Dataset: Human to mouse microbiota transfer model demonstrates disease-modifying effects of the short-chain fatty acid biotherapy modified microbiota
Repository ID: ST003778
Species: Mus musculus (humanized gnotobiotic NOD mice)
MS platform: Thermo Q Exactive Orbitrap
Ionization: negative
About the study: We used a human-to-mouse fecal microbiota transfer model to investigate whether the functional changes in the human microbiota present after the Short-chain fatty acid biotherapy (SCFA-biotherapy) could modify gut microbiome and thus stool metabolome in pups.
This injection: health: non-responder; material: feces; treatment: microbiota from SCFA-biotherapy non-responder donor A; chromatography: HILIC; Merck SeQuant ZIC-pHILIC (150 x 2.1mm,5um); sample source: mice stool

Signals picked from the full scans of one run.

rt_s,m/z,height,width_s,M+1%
482,332.1222,4.5e5,9,-
482,297.5635,4.5e5,12,-
482,170.0458,3.9e5,9,-
482,280.1182,3.6e5,15,-
482,281.0333,3.6e5,8,-
482,159.0662,3.2e5,9,-
482,362.1450,3.1e5,9,-
482,300.0725,3.1e5,6,-
483,258.1455,2.2e6,50,-
483,144.0453,1.4e6,13,-
483,212.0329,1.2e6,13,-
483,272.0772,1.1e6,16,-
483,237.1244,9.6e5,24,-
483,221.0124,5.9e5,15,-
483,263.0229,4.6e5,9,-
483,185.0818,4.2e5,45,-
483,395.1463,4.2e5,5,-
483,282.0290,4.1e5,10,-
483,351.1087,4.1e5,11,-
483,385.1418,3.7e5,5,-
483,201.0874,3.3e5,12,-
483,307.1033,3.3e5,14,-
484,193.0981,6.0e5,15,-
484,235.0721,5.4e5,15,-
484,266.0901,4.9e5,13,-
484,326.0884,4.5e5,42,-
484,152.9862,4.4e5,11,-
484,377.1347,4.3e5,10,-
484,226.1084,3.9e5,26,-
485,595.1295,4.9e5,17,-
485,302.1245,3.9e5,34,-
485,374.1796,3.9e5,13,-
485,276.0872,2.6e5,9,-
486,675.3890,1.1e6,23,-
486,190.0328,1.0e6,13,-
486,190.0222,7.2e5,9,-
486,190.0737,5.6e5,8,-
486,178.0510,4.0e5,15,-
486,303.1085,4.0e5,14,-
486,347.1455,3.7e5,9,-
486,361.1620,3.4e5,11,-
486,220.0622,3.1e5,13,-
487,297.0615,1.6e6,13,-
487,216.0599,9.8e5,25,-
487,207.0390,8.8e5,14,-
487,219.0794,7.3e5,43,-
487,190.0649,6.7e5,6,-
487,167.0461,6.3e5,12,-
487,637.3079,4.5e5,24,-
487,351.1810,3.5e5,10,-
487,252.0511,3.1e5,6,-
488,337.1403,5.1e5,39,-
488,130.0872,4.7e5,33,-
488,317.0335,4.3e5,15,-
488,332.0444,4.2e5,15,-
488,177.0405,4.1e5,19,-
488,318.1508,3.6e5,8,-
488,348.1086,3.0e5,6,-
488,188.0641,2.7e5,12,-
489,187.1087,2.5e6,58,-
489,232.0471,7.4e5,14,-
489,205.0354,5.1e5,14,-
489,194.0459,4.5e5,38,-
489,179.0825,4.0e5,28,-
489,99.0198,3.9e5,9,-
489,188.0022,3.7e5,9,-
489,436.1241,3.7e5,24,-
489,180.0302,3.5e5,15,-
489,195.0775,3.4e5,18,-
489,398.1707,2.7e5,11,-
489,226.0913,1.1e6,36,-
489,403.1250,8.2e5,27,-
489,227.0673,7.9e5,26,-
489,245.0124,5.7e5,15,-
489,247.0610,4.9e5,14,-
489,321.1454,4.4e5,19,-
489,357.1669,4.1e5,21,-
489,234.0436,2.8e5,7,-
490,139.0036,6.1e5,35,-
490,278.1149,5.7e5,33,-
490,272.0613,3.5e5,16,-
490,228.0511,2.9e5,27,-
490,439.1713,2.8e5,9,-
491,242.0666,2.5e6,34,12
491,359.0980,1.7e6,29,-
491,251.0231,9.1e5,18,-
491,162.0558,8.5e5,15,-
491,405.2500,8.2e5,28,-
491,258.0622,5.8e5,12,-
491,220.0284,5.4e5,33,-
491,255.0706,5.3e5,20,-
491,150.0559,3.7e5,13,-
491,221.1029,3.3e5,7,-
491,303.0875,3.1e5,8,-
491,305.1607,2.8e5,6,-
491,333.1539,2.3e5,6,-
492,202.0719,1.9e6,49,-
492,254.1147,4.9e5,30,-
492,248.0927,4.8e5,19,-
492,116.9344,3.0e5,23,-
492,123.0324,2.6e5,6,-
493,114.0685,4.8e5,12,-
493,676.3915,4.5e5,22,-
493,243.0983,3.8e5,24,-
493,303.1450,3.0e5,11,-
493,181.0981,2.7e5,17,-
494,334.1389,6.0e5,21,-
494,197.0647,5.0e5,16,-
494,109.0293,4.3e5,30,-
494,615.3910,3.8e5,16,-
494,185.0092,2.8e5,12,-
495,301.0922,1.6e6,30,-
495,295.1303,1.1e6,83,-
495,176.0751,6.2e5,14,-
495,343.1508,5.9e5,30,-
495,267.0180,5.4e5,14,-
495,152.0717,5.4e5,20,-
495,251.1130,4.7e5,21,-
495,218.0825,3.3e5,8,-
495,310.1294,2.9e5,10,-
495,154.9807,2.8e5,11,-
495,367.1504,2.7e5,7,-
496,115.0400,1.2e6,34,-
496,199.0722,1.2e6,34,-
496,288.0809,7.3e5,25,-
496,218.0127,4.0e5,14,-
496,205.0175,4.0e5,11,-
496,372.1294,3.7e5,115,-
496,392.1204,3.0e5,9,-
496,127.0036,2.5e5,7,-
497,167.0348,1.8e6,15,-
497,285.0550,1.8e6,13,-
497,211.0281,1.3e6,14,-
497,134.0471,1.2e6,17,-
497,162.0229,5.1e5,21,-
497,210.0159,4.2e5,37,-
497,435.1770,3.0e5,9,-
498,145.0142,2.0e6,12,-
498,161.0675,8.8e5,7,-
498,163.0070,4.9e5,11,-
498,331.0828,4.3e5,22,-
498,168.0301,4.1e5,23,-
498,283.0946,4.1e5,10,-
498,258.9611,3.6e5,10,-
498,357.1190,3.3e5,9,-
498,211.0082,2.9e5,16,-
498,219.1237,2.6e5,12,-
498,271.1305,2.4e5,8,-
499,333.1342,2.1e6,17,-
499,161.0594,1.4e6,9,-
499,226.0180,7.2e5,12,-
499,222.1248,6.1e5,25,-
499,271.0942,5.7e5,16,-
499,344.1340,5.6e5,32,-
499,225.0074,5.3e5,18,-
499,227.0928,4.1e5,50,-
499,557.1479,3.4e5,5,-
499,395.1458,2.9e5,7,-
499,314.0877,2.6e5,14,-
499,399.0822,6.3e5,16,-
499,372.2140,4.8e5,37,-
499,503.2485,4.7e5,33,-
499,223.0720,4.3e5,48,-
499,298.1060,3.5e5,7,-
499,136.0403,2.6e5,7,-
500,504.2925,4.3e5,18,-
500,241.0353,4.1e5,24,-
500,197.0566,3.9e5,17,-
500,186.0408,2.7e5,10,-
500,318.0659,2.6e5,5,-
500,159.0664,2.4e5,8,-
501,379.1751,7.9e5,25,-
501,126.0672,7.8e5,11,-
501,260.9591,3.6e5,9,-
501,97.0293,3.5e5,21,-
501,350.1836,3.3e5,11,-
501,237.0770,2.9e5,26,-
501,235.0616,2.7e5,13,-
501,281.1391,2.4e5,7,-
502,141.0193,1.5e6,15,-
502,161.0576,1.1e6,16,-
502,276.1097,9.3e5,21,-
502,283.0643,4.9e5,22,-
502,152.0353,4.6e5,15,-
502,170.0459,3.8e5,22,-
502,350.0720,3.6e5,11,-
502,739.4965,2.9e5,42,-
502,440.1504,2.6e5,9,-
502,219.1064,2.6e5,13,-
503,579.1349,9.2e5,18,-
503,300.0724,5.0e5,25,-
503,349.1404,4.5e5,23,-
503,248.1142,4.4e5,19,-
503,112.0528,4.0e5,57,-
503,113.0355,3.1e5,16,-
503,317.0866,2.8e5,9,-
503,85.0292,2.5e5,11,-
503,219.1752,2.5e5,4,-
504,289.0641,1.4e6,15,-
504,597.1449,7.2e5,57,-
504,399.2722,6.5e5,34,-
504,369.1181,4.1e5,24,-
505,103.0400,7.5e5,20,-
505,276.1453,4.1e5,35,-
505,308.1140,3.2e5,9,-
505,159.0231,2.3e5,7,-
506,303.1087,2.7e5,4,-
507,113.0608,4.7e5,13,-
507,233.0125,4.5e5,13,-
507,121.0293,4.1e5,10,-
507,186.0490,3.5e5,10,-
507,389.1081,3.1e5,16,-
507,281.0337,3.1e5,12,-
507,273.0770,2.9e5,15,-
507,267.1235,2.7e5,11,-
507,235.0719,2.5e5,11,-
507,377.0864,2.5e5,10,-
508,371.2662,2.0e6,44,-
508,289.5660,5.3e5,21,-
508,272.0601,5.0e5,21,-
508,399.0993,4.2e5,9,-
508,158.0458,4.2e5,52,-
508,337.0926,3.3e5,14,-
508,274.0932,3.1e5,12,-
508,243.0984,3.0e5,21,-
508,125.0607,2.4e5,6,-
509,216.0511,1.9e6,17,-
509,183.0298,1.6e6,19,-
509,155.0714,8.9e5,36,-
509,383.1267,5.5e5,30,-
509,306.1193,5.0e5,47,-
509,157.0697,4.0e5,42,-
509,297.1098,3.7e5,28,-
509,398.1401,3.4e5,23,-
509,303.1445,2.8e5,10,-
509,237.0075,2.7e5,9,-
509,316.0500,2.6e5,9,-
509,124.0403,2.4e6,120,-
509,233.0557,3.9e5,16,-
509,244.0461,3.8e5,13,-
509,321.0283,3.4e5,21,-
509,192.5699,3.2e5,18,-
509,277.1188,2.7e5,8,-
509,191.0924,2.7e5,16,-
509,580.1373,2.6e5,5,-
509,426.1414,2.5e5,11,-
509,283.0468,2.4e5,5,-
510,385.1136,2.3e6,24,20
510,190.0730,1.0e6,19,-
510,315.1675,6.5e5,23,-
510,183.0491,4.6e5,15,-
510,280.1188,3.2e5,17,-
510,410.1089,3.1e5,15,-
510,287.1255,2.5e5,17,-
510,310.1296,2.2e5,10,-
511,232.0836,1.6e6,16,-
511,136.9913,5.4e5,13,-
511,349.1614,4.5e5,35,-
511,358.1506,3.1e5,100,-
511,484.1457,2.4e5,7,-
512,372.2691,4.3e5,41,-
512,184.0250,4.0e5,13,-
512,293.0667,3.5e5,39,-
512,392.1817,2.4e5,8,-
513,447.1703,1.4e6,19,32
513,217.0829,1.1e6,15,-
513,386.1455,5.4e5,67,-
513,260.0863,5.1e5,15,-
513,282.2520,5.0e5,58,-
513,108.0454,4.6e5,34,-
513,191.0828,3.9e5,15,-
513,248.0782,3.8e5,14,-
513,309.1460,3.8e5,24,-
513,275.1253,3.6e5,20,-
513,285.1331,3.1e5,15,-
513,290.1027,3.0e5,10,-
513,112.0404,3.0e5,24,-
513,239.0671,3.0e5,27,-
513,439.1706,2.8e5,12,-
514,249.0878,1.1e6,20,20
514,333.0286,5.9e5,25,-
514,164.0716,3.7e5,27,-
514,215.0926,3.4e5,44,-
515,142.0509,1.8e6,62,-
515,129.0557,6.7e5,28,-
515,171.0662,5.3e5,56,-
515,111.0087,5.1e5,11,-
515,345.1781,5.0e5,63,-
515,220.0729,4.5e5,38,-
515,255.0707,4.1e5,17,-
515,253.0831,3.6e5,24,-
515,262.0391,3.3e5,10,-
515,279.0627,3.0e5,14,-
516,212.0929,2.1e6,21,-
516,200.0646,1.9e6,21,17
516,206.9968,1.8e6,14,-
516,262.1198,7.5e5,15,-
516,381.1307,4.6e5,41,-
516,356.0939,4.4e5,15,-
516,557.1439,3.5e5,24,-
516,157.0870,3.4e5,43,-
516,210.0408,3.3e5,13,-
516,301.0563,3.0e5,8,-
517,385.1430,1.2e6,16,-
517,261.0618,1.1e6,40,-
517,306.1460,6.9e5,16,-
517,299.1251,5.6e5,34,-
517,283.2644,4.9e5,107,-
517,178.0509,4.3e5,29,-
517,339.1204,4.0e5,18,-
517,219.0065,3.8e5,13,-
517,258.0701,3.6e5,15,-
517,244.0719,3.2e5,14,-
517,345.0981,3.0e5,7,-
517,380.1342,3.0e5,8,-
517,212.1035,3.0e5,24,-
517,245.1031,3.0e5,15,-
517,121.0294,2.9e5,29,-
518,221.0126,1.0e6,15,-
518,298.0695,1.0e6,15,25
518,219.0874,5.8e5,32,-
518,179.0554,3.2e5,12,-
519,201.0880,4.9e5,19,-
519,236.0926,4.1e5,38,-
519,318.1185,3.9e5,35,-
519,248.1037,3.3e5,16,-
519,154.0623,2.8e5,14,-
519,317.0869,2.4e5,13,-
519,345.1184,3.8e5,13,-
520,163.0401,1.1e6,11,-
520,285.0616,7.7e5,84,-
520,132.0666,4.7e5,15,-
520,149.0719,3.5e5,24,-
520,274.1414,3.3e5,5,-
520,111.0451,3.3e5,45,-
520,329.1351,2.8e5,5,-
520,239.0931,2.2e5,8,-
521,287.0927,1.6e6,15,11
521,317.1141,1.1e6,26,-
521,198.0408,6.0e5,33,-
521,162.0772,4.7e5,13,-
521,156.0302,3.7e5,11,-
521,353.1348,3.1e5,5,-
521,282.0605,2.7e5,8,-
521,219.1753,2.5e5,27,-
522,244.1300,2.1e6,55,-
522,191.0020,1.6e6,13,-
522,379.1235,6.4e5,20,-
522,221.0568,3.6e5,17,-
522,367.1506,3.1e5,14,-
522,291.1090,2.8e5,10,-
522,181.0340,2.8e5,13,-
523,202.1084,2.0e6,41,11
523,165.0417,1.7e6,15,-
523,156.0772,7.7e5,12,-
523,272.1138,6.9e5,57,-
523,285.1336,3.7e5,17,-
523,320.0795,3.3e5,15,-
523,351.1555,3.2e5,12,-
523,199.0806,3.1e5,16,-
523,413.1567,3.1e5,11,-
523,421.1324,3.1e5,10,-
524,270.1106,6.8e5,31,-
524,198.0491,3.2e5,11,-
524,169.0982,2.5e5,13,-
525,177.0227,2.1e6,18,-
525,315.0657,2.1e6,15,15
525,290.0671,4.6e5,21,-
525,357.1196,4.4e5,39,-
525,238.0361,3.0e5,15,-
525,563.1412,2.6e5,39,-
526,182.0822,1.2e6,16,-
526,298.0914,8.6e5,21,-
526,349.0928,3.9e5,26,-
526,117.0193,3.6e5,33,-
526,301.0557,2.8e5,12,-
526,218.0128,2.7e5,13,-
527,331.1024,1.6e6,34,-
527,166.0539,8.1e5,27,-
527,215.0668,4.8e5,44,-
527,177.0675,4.8e5,16,-
527,180.0417,4.1e5,18,-
527,411.1405,3.6e5,6,-
527,253.0361,2.9e5,16,-
527,227.0231,2.2e5,13,-
528,161.0675,5.1e5,9,-
528,409.1180,5.1e5,23,-
528,140.0352,2.7e5,12,-
528,293.0337,2.6e5,15,-
528,220.0617,2.6e5,12,-
528,349.1402,2.4e5,9,-
528,161.0315,5.0e5,5,-
528,153.0390,4.5e5,21,-
528,296.0773,4.4e5,45,-
528,486.2098,4.4e5,67,-
528,325.1405,3.8e5,63,-
528,313.1411,3.1e5,13,-
528,158.0458,3.0e5,18,-
528,174.0489,2.7e5,16,-
529,175.0247,2.3e6,15,-
